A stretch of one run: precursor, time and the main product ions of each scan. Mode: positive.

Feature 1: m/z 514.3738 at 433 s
133.0816 999
177.1097 682
89.0558 229
221.1385 211
87.0393 185
175.0965 175
283.1695 166
495.3838 153
327.2024 133
257.2410 116
375.1985 115
117.0871 109
365.1362 102
173.0724 96
222.1392 94
112.0875 89
97.0992 82
243.1510 82

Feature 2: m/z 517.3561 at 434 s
133.0814 999
177.1093 556
515.3653 509
144.0728 435
221.1353 346
283.1732 310
89.0557 303
333.1879 256
375.1904 246
178.1143 237
111.1160 222
417.7442 188
289.1573 150
514.3228 139
193.1226 133
474.2246 128
419.2126 115
219.1248 111

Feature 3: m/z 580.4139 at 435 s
133.0824 999
177.1090 625
365.1355 618
283.1689 371
337.1059 354
199.1200 334
221.1334 314
333.1877 304
89.0544 299
267.1510 280
175.0968 243
271.2584 240
315.2858 212
366.1358 210
239.1429 179
232.1243 167
349.1369 165
263.2393 160

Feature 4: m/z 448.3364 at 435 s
133.0807 999
177.1068 558
283.0976 461
89.0571 340
283.1699 326
433.1897 288
221.1335 229
265.1635 214
337.1980 200
135.0858 173
241.2151 166
431.3470 164
309.1947 162
163.0766 150
377.2177 142
90.0625 141
117.0878 137
119.0491 136

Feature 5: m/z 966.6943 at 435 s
966.6909 999
133.0818 539
177.1097 446
127.1451 178
949.6493 132
271.2613 129
89.0546 124
950.6440 101
315.2863 98
117.0891 87
134.0859 74
385.1732 74
962.5807 71
265.1730 68
283.1732 66
963.5712 66
184.2115 66
161.1155 65

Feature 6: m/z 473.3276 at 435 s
133.0816 999
221.1357 618
177.1107 341
89.0543 338
333.1841 318
289.1555 290
283.1681 277
471.3370 254
87.0382 251
375.1981 211
155.0978 194
331.1582 191
188.1006 172
460.2849 171
261.1064 154
291.1565 152
134.0855 150
109.1001 139

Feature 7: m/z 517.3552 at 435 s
133.0826 999
515.3673 687
221.1330 487
333.1939 257
177.1056 206
377.2129 147
175.0939 105
293.2100 99
342.3052 95
508.3369 95
166.0806 91
415.2385 90
163.0708 88
507.4881 85
217.1231 79
159.1156 78
97.0922 78
514.3172 78

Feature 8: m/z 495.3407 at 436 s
133.0825 999
177.1080 625
89.0539 487
241.2119 484
221.1356 478
283.1707 276
117.0844 216
188.1008 178
131.0651 159
144.0697 156
333.1833 155
481.2643 145
419.2149 144
331.1700 143
310.1914 125
337.1035 124
441.2622 113
353.3034 112

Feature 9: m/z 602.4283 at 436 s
365.1336 999
177.1093 177
366.1377 135
261.1082 125
133.0826 117
221.1368 81
89.0554 79
337.1030 78
301.1364 64
385.3470 61
367.3376 53
305.2514 45
368.3362 43
124.0780 42
503.3061 38
291.2300 38
321.2392 38
353.2143 36

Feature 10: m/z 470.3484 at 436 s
133.0837 999
177.1098 844
221.1385 590
89.0523 489
283.1729 222
131.0705 181
175.0943 181
451.3525 175
353.2115 155
134.0859 154
333.1872 150
166.0877 145
459.2744 134
222.1379 131
159.1153 128
179.1070 127
177.0811 124
239.0523 121

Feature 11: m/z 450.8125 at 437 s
133.0828 999
177.1092 487
433.1880 425
221.1374 288
385.2445 262
333.1825 253
241.2139 237
283.1710 235
415.1888 213
377.2143 174
89.0547 168
379.1555 168
437.2256 161
399.2640 159
144.0708 155
85.0964 136
171.1080 135
387.2641 134

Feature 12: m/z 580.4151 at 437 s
301.1401 999
177.1098 730
133.0816 729
337.1035 332
117.0879 237
267.1529 204
89.0533 201
338.1026 194
221.1376 177
302.1454 166
265.1602 163
577.4146 158
183.2070 145
178.1169 141
370.2427 140
421.3520 134
179.1261 132
547.3495 123

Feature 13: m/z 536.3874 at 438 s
133.0810 999
177.1082 895
221.1338 458
89.0550 447
261.1066 301
283.1714 184
175.0918 156
166.0858 140
239.1461 136
183.2038 128
241.2112 124
377.2125 117
355.2198 116
419.2361 116
534.3540 116
309.1863 116
333.1890 112
265.1631 104

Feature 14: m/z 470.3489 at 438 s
133.0819 999
177.1084 820
89.0549 412
251.0479 252
283.1711 237
221.1338 223
284.1730 169
415.2494 135
261.1165 122
124.0777 120
134.0706 107
189.1016 94
377.2152 92
399.2674 79
275.2552 75
333.1870 75
415.1792 74
449.1662 71

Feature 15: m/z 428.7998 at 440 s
203.1035 999
133.0804 434
177.1094 333
89.0538 298
135.1098 241
167.0813 241
391.3302 180
239.1331 173
109.0964 171
204.1075 165
411.3533 164
149.0540 146
283.1703 135
331.1723 131
147.1103 128
324.3232 121
375.1977 115
407.2491 112

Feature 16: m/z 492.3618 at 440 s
133.0824 999
177.1089 701
89.0558 220
283.1745 161
221.1346 153
117.0876 106
155.0965 91
375.2054 83
327.1927 76
240.1533 72
397.2350 70
289.1613 68
271.2596 68
265.1630 67
489.3648 66
87.0387 66
479.2509 64
481.2593 63

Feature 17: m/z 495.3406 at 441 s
133.0820 999
177.1095 404
283.1722 289
221.1359 226
166.0875 199
89.0562 181
289.1591 141
333.1858 124
131.0666 110
188.0986 109
265.1613 95
377.2155 94
155.0959 82
315.2869 78
419.2151 75
134.0823 75
178.1105 73
146.0887 72

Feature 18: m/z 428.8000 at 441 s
133.0810 999
89.0552 436
393.3459 274
243.1732 257
426.3583 251
159.1145 248
203.1023 245
163.1459 229
187.1437 215
247.1337 209
419.2196 197
177.1106 186
85.0577 183
411.3669 183
207.2031 181
282.1139 181
157.0956 175
362.7450 174

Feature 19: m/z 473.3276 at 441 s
133.0817 999
177.1086 549
89.0537 253
221.1351 198
333.1840 142
471.1396 139
377.2148 123
127.1449 107
415.2585 100
283.1699 92
131.0656 85
144.0746 84
289.1588 80
265.1600 77
117.0848 74
419.2235 74
178.1103 74
166.0875 72

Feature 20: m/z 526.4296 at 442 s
184.0698 999
133.0827 509
177.1109 287
327.1950 168
341.3014 148
104.1023 139
185.0747 120
89.0545 115
524.3624 85
221.1294 82
353.3021 75
117.0913 63
509.4040 56
283.1646 51
195.1139 47
233.0699 45
510.4131 45
109.0662 44

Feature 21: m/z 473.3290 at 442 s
133.0820 999
177.1089 858
333.1858 468
89.0550 346
221.1341 337
377.2144 206
283.1721 167
261.1040 159
289.1597 143
144.0753 141
375.1961 137
85.0943 111
471.1457 108
135.0868 100
222.1396 98
413.2908 94
284.1710 94
102.0623 89

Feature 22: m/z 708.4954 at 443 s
708.4932 999
365.1336 499
366.1356 86
367.1414 35
177.1075 28
133.0830 22
245.1425 12

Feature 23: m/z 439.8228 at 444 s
133.0817 999
239.1465 705
177.1108 448
421.3478 312
89.0539 272
183.0356 231
151.0899 182
221.1309 169
121.0622 152
117.0840 143
134.0852 135
127.1435 130
353.2054 106
417.2052 97
185.0633 96
434.1884 95
131.0696 93
319.2195 90

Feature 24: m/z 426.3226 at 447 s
133.0815 999
177.1094 915
89.0535 743
424.1767 517
107.0827 426
406.2592 387
85.0239 359
367.2827 350
239.1478 267
241.1510 264
423.1885 259
152.9898 251
162.9828 219
135.1145 216
175.1058 211
249.1063 194
117.0906 185
409.1861 174

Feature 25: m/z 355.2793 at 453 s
355.2758 999
339.2219 210
201.0423 85
105.0285 78
95.0825 77
81.0462 72
215.0316 70
331.2227 67
109.1009 66
221.1113 65
131.0787 64
147.0375 63
93.0620 62
199.1464 60
259.0333 60
266.2751 59
145.0952 57
161.1337 57

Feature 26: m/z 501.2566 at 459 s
501.2553 999
445.1944 365
215.0426 223
371.1199 218
446.1985 147
401.2008 144
399.1873 126
345.1414 102
327.1272 99
427.1797 78
499.3649 59
315.0587 58
233.0511 55
271.0669 52
343.1241 48
402.2014 47
158.9785 42
289.0828 41

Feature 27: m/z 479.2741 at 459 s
219.0019 999
136.9960 354
191.0077 240
133.0812 194
200.9911 184
283.1702 112
89.0541 104
293.0768 92
220.0049 63
147.0164 56
349.1336 53
177.1085 51
155.0071 44
239.1460 41
275.0659 35
237.0129 32
465.3767 30
172.9983 26

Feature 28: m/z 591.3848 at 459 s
591.3862 999
589.3855 498
589.4225 405
531.3810 84
337.0971 76
547.3463 75
277.2082 45
179.0737 45
149.1003 44
355.2720 42
109.0940 41
119.0845 41
209.2115 41
409.3399 41
548.2902 40
548.3702 40
372.3182 40
412.3788 39

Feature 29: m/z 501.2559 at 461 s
501.2571 999
445.1950 351
215.0390 300
399.1861 203
427.1824 144
327.1291 128
371.1160 117
371.1462 101
197.1632 100
343.1317 81
428.1874 80
499.3611 79
389.1345 74
446.2001 68
369.3073 67
401.2082 64
274.1791 62
315.0498 59

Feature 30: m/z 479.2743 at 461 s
219.0014 999
133.0817 514
136.9950 428
177.1067 389
283.1714 359
191.0071 212
89.0543 193
465.3745 162
200.9921 154
239.1456 98
237.0110 89
275.0648 79
271.2557 75
195.1201 68
293.0777 55
85.0945 55
183.2098 51
127.1456 48

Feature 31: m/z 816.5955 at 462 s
355.2595 999
399.3047 498
745.5421 469
501.2541 456
746.5377 367
763.5443 360
184.0710 353
377.3228 327
356.2608 291
727.5236 287
816.5909 233
502.2550 230
373.2754 204
781.5542 182
195.1212 178
133.0839 173
728.5308 161
764.5544 152

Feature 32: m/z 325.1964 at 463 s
325.1945 999
186.2188 575
187.2268 362
184.2014 309
99.0262 216
154.0636 174
321.1753 167
289.1854 162
195.1099 157
161.0957 149
107.0817 145
278.0977 144
109.0989 135
147.0269 135
149.0453 120
167.0330 112
164.9986 101

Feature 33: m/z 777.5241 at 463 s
355.2794 999
445.2316 962
446.2344 251
356.2835 222
184.0709 61
424.2493 40
423.2511 36
357.2860 34
389.1722 31
180.9868 28
447.2322 23
294.1176 16
237.0497 14
293.1125 14
198.9994 11
461.2056 11
368.1865 10

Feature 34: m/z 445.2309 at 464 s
443.3320 999
445.2301 166
389.1677 102
315.0941 86
259.0307 80
179.0648 65
333.1045 59
343.1631 31
287.0994 26
390.1720 17
177.0259 17
371.1575 14
277.0409 13
345.1768 12
316.0976 10

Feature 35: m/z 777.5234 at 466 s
445.2299 999
355.2793 896
356.2824 182
446.2326 177
447.2377 39
184.0707 35
389.1670 22
357.2852 16
424.2494 13
237.0491 12
423.2491 11

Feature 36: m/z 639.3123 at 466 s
325.1956 999
337.1020 917
338.1041 186
326.1993 149
636.4209 19
339.1096 18
269.1292 17
165.0929 15
327.1990 15
637.4409 14
355.2818 14
337.0394 13
177.1108 11
325.3804 11
213.0419 10

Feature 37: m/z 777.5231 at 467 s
445.2298 999
355.2800 799
446.2331 196
356.2827 162
184.0683 63
447.2366 25
357.2841 19
315.0937 18
424.2567 18
389.1692 17
423.2405 17
337.1028 15
133.0846 11

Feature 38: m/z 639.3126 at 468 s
325.1972 999
337.1032 811
338.1067 167
326.1988 124
327.2004 25
197.0935 21
325.2507 19
343.2136 19
177.1078 16
339.1113 15
324.6791 14
273.2209 13
325.1443 12
355.2229 12
165.0842 12
355.2761 12
270.1320 12
187.1487 11

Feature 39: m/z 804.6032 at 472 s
355.2606 999
177.1110 917
133.0803 778
357.2733 722
184.0716 626
358.2758 462
329.2937 396
374.2798 391
712.5318 309
89.0553 285
373.2721 270
445.2333 258
591.3484 231
729.5370 212
265.1617 205
619.4745 204
353.2300 203
356.2842 197

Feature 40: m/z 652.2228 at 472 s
337.1021 999
338.1071 193
365.1336 159
366.1390 43
339.1111 21
311.2542 21
184.0732 14
337.2120 10

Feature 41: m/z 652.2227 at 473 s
337.1029 999
338.1052 221
365.1333 150
339.1091 41
366.1371 30
311.2534 21

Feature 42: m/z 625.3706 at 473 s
337.1034 999
311.2517 220
338.1073 183
427.3549 71
325.2018 69
399.3623 66
395.3625 60
381.3488 58
312.2530 58
409.3452 54
428.3635 45
355.2771 42
133.0833 35
177.1107 34
339.1047 29
163.1454 26
400.3595 25
413.3722 24

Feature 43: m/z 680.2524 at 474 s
365.1339 999
337.1028 490
366.1369 215
677.4814 213
678.4878 116
338.1057 115
367.1369 21
355.2767 18
369.3004 14
243.0921 11
363.2497 10
339.1102 10

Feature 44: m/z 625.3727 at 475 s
337.1030 999
311.2534 186
338.1057 141
381.3464 73
427.3594 63
623.4059 52
105.0288 47
339.1080 47
325.1974 43
163.0730 42
409.3473 39
337.0485 35
355.2805 34
311.3268 33
133.0814 32
399.3642 32
411.3674 30
95.0822 29

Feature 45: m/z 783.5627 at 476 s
355.2818 999
451.2653 258
356.2842 217
184.0701 124
357.2786 110
452.2726 48
355.2119 35
320.1771 31
729.5464 28
451.3688 26
358.2780 26
780.5508 26
336.6828 25
455.3391 25
781.5004 25
133.0840 24
337.2501 24
281.1317 22

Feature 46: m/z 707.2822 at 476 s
365.1339 999
366.1384 316
184.0722 148
528.4244 98
382.2986 59
355.2795 57
367.1396 55
337.0967 54
528.4761 48
261.1437 46
86.0996 40
391.3210 37
247.1971 33
291.2304 33
363.2921 32
397.3510 32
589.8422 31
147.1054 31

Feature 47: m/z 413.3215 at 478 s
413.3220 999
135.1106 110
208.1249 87
411.3111 83
231.0869 62
94.0696 60
308.2992 54
189.1226 52
271.2233 52
221.2155 51
124.0840 49
363.0137 49
145.0934 48
355.0943 48
102.0627 45
193.1148 45
142.0745 44
301.1988 44

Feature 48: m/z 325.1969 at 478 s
186.2178 999
135.1114 143
184.2075 122
251.1638 99
121.0966 97
111.1154 96
150.0210 91
105.0642 89
187.2340 84
183.0290 81
92.0525 69
85.0956 68
108.0733 68
251.0716 68
266.1516 68
279.1889 67
231.0493 66
243.1017 63

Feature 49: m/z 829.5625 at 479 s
355.2780 999
356.2811 166
184.0725 104
497.2772 46
357.2874 39
827.5809 35
365.1300 32
185.0798 28
366.2171 27
191.0662 27
353.1908 25
508.2230 25
827.9670 24
221.1608 24
438.4635 24
513.2482 23
163.0655 23
237.1328 23

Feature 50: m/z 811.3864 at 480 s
497.2699 999
184.0701 319
498.2730 246
337.1020 123
809.5694 60
499.2758 56
338.1051 50
133.0797 35
499.3788 33
227.2005 32
791.5407 30
808.5815 25
265.1365 24
191.0639 24
679.4022 24
321.0562 23
175.0956 22
257.1915 22

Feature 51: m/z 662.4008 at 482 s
337.1001 999
338.1063 178
365.1359 115
349.2827 60
223.1331 59
149.0822 47
521.4535 47
351.2131 45
379.2748 43
131.0697 41
95.0784 41
249.1485 40
347.2552 39
659.4074 39
206.7799 38
161.1271 37
303.2071 37
395.3692 37

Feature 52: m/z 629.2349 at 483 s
629.2367 999
261.1058 408
409.1233 398
337.1033 352
338.1069 270
410.1229 163
411.3578 119
133.0811 119
221.1346 86
413.3712 86
627.4062 83
507.1964 72
149.0590 72
285.2237 67
311.2546 59
611.4816 58
515.3508 57
95.0985 55

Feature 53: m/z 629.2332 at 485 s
629.2302 999
409.1248 371
337.1044 349
133.0821 339
177.1102 286
507.1964 253
627.4293 173
287.0858 154
411.1419 149
415.2580 143
333.2744 141
338.1079 139
365.1285 113
393.3529 113
312.2547 109
261.1093 107
197.2214 100
508.2055 100

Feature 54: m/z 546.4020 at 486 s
337.1027 999
546.4061 616
233.0749 305
338.1024 163
133.0832 70
267.1197 69
261.1134 63
141.0859 52
175.0812 49
222.1467 49
263.1580 48
321.3271 48
414.7710 48
105.0294 47
356.2243 46
99.0444 45
235.2127 45
429.2636 45

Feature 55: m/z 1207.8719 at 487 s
615.4225 999
616.4265 466
395.3672 178
1171.8376 170
355.2593 149
396.3705 141
1189.8485 139
1190.8513 133
617.4275 119
1207.8713 104
745.5415 100
727.5338 95
710.5191 86
1191.8531 86
1118.8082 70
728.5342 69
373.2739 65
1154.8298 65

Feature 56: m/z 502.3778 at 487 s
502.3784 999
500.3753 325
499.3762 240
267.0814 37
141.0728 31
175.1318 31
212.9909 31
103.0503 29
183.1129 29
325.1785 29
119.0817 28
343.1468 28
241.2041 27
397.0291 27
500.7180 25
159.1142 25
161.0923 25
500.4719 25

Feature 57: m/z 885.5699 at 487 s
885.5678 999
178.1169 141
571.3055 106
338.1099 100
542.0099 92
309.2731 91
89.0171 89
567.3043 84
291.2026 83
451.2887 81
722.6414 80
311.2252 78
883.4766 77
91.0603 75
169.0255 73
177.1070 73
226.9479 71
344.2220 71

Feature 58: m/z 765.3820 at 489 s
451.2663 999
452.2683 223
337.0999 176
338.1091 61
453.2718 46
184.0702 25
365.1384 21
449.2666 17
154.0758 16
451.2078 16
263.1210 16
95.0823 15
178.1263 15
509.3250 15
169.0752 14
583.2865 14
396.3737 14
591.3718 14

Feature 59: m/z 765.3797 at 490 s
451.2644 999
337.1016 258
452.2696 213
338.1061 87
453.2700 50
184.0731 27
217.0994 24
339.2981 22
164.9150 20
396.2204 19
763.5672 18
223.0361 17
191.0720 17
89.0554 17
367.2047 16
449.2636 16
268.1797 15
628.3210 15

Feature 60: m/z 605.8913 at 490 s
365.1326 999
261.1070 475
307.2581 472
133.0826 400
366.1355 396
337.1063 369
603.4086 328
367.1396 272
233.1695 264
117.0873 226
115.0748 188
177.1098 155
277.2129 151
543.2068 149
308.2719 136
291.1496 134
388.3237 131
311.2504 129

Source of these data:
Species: Homo sapiens
Instrument: maXis
Study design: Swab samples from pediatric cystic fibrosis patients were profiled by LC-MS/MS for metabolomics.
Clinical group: pediatric cystic fibrosis
Method: maXis LC-MS/MS
Title: Pediatric CF samples
